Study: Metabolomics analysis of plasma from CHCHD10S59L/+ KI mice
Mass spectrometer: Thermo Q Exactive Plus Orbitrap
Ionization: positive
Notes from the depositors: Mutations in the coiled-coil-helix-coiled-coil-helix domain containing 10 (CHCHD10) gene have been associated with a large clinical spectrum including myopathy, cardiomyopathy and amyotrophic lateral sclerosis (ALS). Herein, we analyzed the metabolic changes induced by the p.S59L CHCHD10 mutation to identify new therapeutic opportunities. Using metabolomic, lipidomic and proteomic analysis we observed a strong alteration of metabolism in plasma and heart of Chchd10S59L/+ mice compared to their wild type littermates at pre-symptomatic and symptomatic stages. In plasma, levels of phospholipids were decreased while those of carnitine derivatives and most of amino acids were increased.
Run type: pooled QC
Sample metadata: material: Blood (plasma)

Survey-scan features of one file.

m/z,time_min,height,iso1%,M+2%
199.072,11.05,7.3e6,12,-
217.082,11.06,5.0e8,9,1
102.056,11.06,1.2e7,6,-
145.097,11.06,4.1e6,-,-
166.054,11.06,6.4e7,6,5
149.027,11.06,9.8e6,7,-
143.082,11.07,1.1e7,8,-
433.158,11.07,5.0e6,19,-
344.015,11.07,4.8e6,14,-
346.010,11.08,7.4e7,11,-
562.086,11.08,1.2e7,28,5
302.020,11.08,9.8e6,-,-
182.986,11.12,1.5e7,5,-
162.113,11.19,1.7e7,7,-
132.077,11.19,9.6e6,-,-
104.108,11.19,6.3e6,-,-
204.124,11.19,3.8e6,8,-
148.043,11.25,1.2e7,6,5
132.077,11.33,3.7e6,-,-
309.193,11.36,7.2e6,15,2
144.102,11.42,1.5e7,8,-
309.130,11.42,1.2e7,12,2
132.102,11.43,8.0e6,7,-
229.119,11.45,1.2e7,12,1
294.102,11.46,1.7e7,-,-
160.061,11.46,6.4e6,-,-
293.099,11.47,1.5e8,-,-
143.082,11.47,5.2e6,7,-
144.982,11.48,6.0e6,-,-
118.087,11.50,3.8e7,6,-
162.113,11.50,2.0e7,7,-
132.077,11.50,1.5e7,4,-
104.108,11.50,7.8e6,-,-
204.124,11.50,5.6e6,-,-
144.102,11.50,4.7e6,-,-
216.064,11.57,4.9e6,6,2
438.226,11.57,4.4e6,22,-
212.103,11.63,4.2e6,11,-
286.140,11.64,4.0e6,12,2
442.221,11.64,3.8e6,22,4
162.113,11.67,8.0e6,8,-
104.108,11.67,5.3e6,-,-
132.077,11.67,4.4e6,-,-
146.081,11.69,7.6e6,7,-
428.206,11.85,4.0e6,19,4
424.211,11.93,7.1e6,20,3
162.113,11.96,7.7e6,7,-
104.108,11.96,4.7e6,-,-
132.077,11.96,4.6e6,-,-
412.211,12.00,7.3e7,20,3
476.797,12.00,1.5e7,56,-
212.103,12.01,6.4e6,9,-
468.237,12.03,6.4e6,21,3
428.206,12.03,3.4e7,18,3
141.959,12.04,6.8e6,3,-
276.120,12.08,1.5e7,10,2
462.781,12.24,2.6e7,56,-
414.190,12.39,5.6e6,17,3
205.082,12.44,2.2e7,7,-
398.195,12.44,2.2e7,18,3
408.179,12.44,3.9e6,18,-
148.043,12.45,7.1e6,6,-
130.050,12.45,5.3e6,5,-
422.195,12.51,3.7e6,20,-
434.750,12.79,4.4e6,15,-
438.190,12.82,3.8e6,18,-
384.179,12.92,4.8e6,17,3
288.156,13.02,5.4e6,13,-
293.099,13.05,5.8e6,-,-
157.170,13.07,7.9e6,10,-
219.098,13.17,5.7e7,9,1
130.050,13.19,7.0e6,6,-
112.087,13.19,3.9e6,6,-
400.211,13.20,6.3e6,18,3
372.143,13.55,1.5e7,16,3
156.077,13.60,9.9e7,7,-
110.072,13.60,3.9e7,6,-
116.071,13.60,5.0e6,6,-
158.093,13.60,4.0e6,-,-
175.119,13.61,1.9e8,7,-
288.156,13.64,1.3e7,14,-
349.018,13.64,5.5e6,13,40
358.127,13.80,9.1e6,14,3
356.148,13.90,1.0e7,14,-
347.016,13.96,1.3e7,8,-
132.066,13.98,1.6e7,4,-
302.020,13.98,1.4e7,8,2
344.015,13.98,5.6e6,-,-
346.010,13.98,9.3e7,-,-
263.088,13.98,5.1e6,9,-
638.102,14.00,1.7e7,-,-
296.106,14.02,5.2e6,-,-
132.066,14.02,3.9e7,6,-
102.055,14.02,7.4e6,-,-
293.098,14.03,3.3e9,11,2
160.061,14.03,1.2e8,7,1
247.093,14.03,1.3e7,11,-
114.055,14.04,5.7e6,8,-
639.106,14.06,5.6e6,32,21
623.137,14.08,4.2e6,18,-
